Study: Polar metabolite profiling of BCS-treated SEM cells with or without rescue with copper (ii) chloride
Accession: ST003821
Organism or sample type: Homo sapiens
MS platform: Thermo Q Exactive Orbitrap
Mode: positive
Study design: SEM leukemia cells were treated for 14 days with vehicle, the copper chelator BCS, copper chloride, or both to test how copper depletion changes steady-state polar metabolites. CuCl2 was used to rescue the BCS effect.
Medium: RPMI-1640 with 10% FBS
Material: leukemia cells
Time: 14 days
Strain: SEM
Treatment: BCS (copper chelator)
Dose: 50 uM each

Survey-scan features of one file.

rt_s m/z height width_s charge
163 116.016 4.6e5 50 -
163 127.050 3.4e5 12 -
163 140.034 2.4e5 15 -
163 250.988 1.2e5 82 -
163 235.154 7.8e4 43 -
163 354.336 7.8e4 20 -
164 89.060 8.1e5 17 -
164 198.076 3.8e5 14 -
164 112.076 1.8e5 52 -
164 307.045 1.7e5 17 -
164 175.123 1.2e5 89 -
164 208.108 1.1e5 18 -
164 111.092 1.0e5 46 -
166 170.045 3.3e5 15 -
166 194.081 3.3e5 33 -
166 188.055 1.6e5 18 -
166 183.113 1.4e5 41 -
166 113.107 1.1e5 83 -
166 293.195 7.8e4 52 -
166 279.179 6.8e4 14 -
167 130.086 5.3e5 23 -
167 124.063 4.7e5 15 -
167 294.054 4.6e5 21 -
167 569.009 1.0e5 18 -
167 109.101 9.7e4 55 -
167 174.205 8.3e4 46 -
169 366.074 4.2e5 32 1
169 191.082 1.6e5 14 -
169 295.037 1.0e5 17 -
169 206.139 9.6e4 27 -
169 313.048 9.5e4 9 -
169 178.098 9.2e4 15 -
169 194.093 7.5e4 14 -
170 138.055 2.1e5 68 -
170 165.048 1.8e5 11 -
170 332.330 1.2e5 26 -
170 223.097 1.2e5 17 -
170 245.194 9.0e4 138 -
170 307.037 8.9e4 14 -
170 211.060 8.5e4 18 -
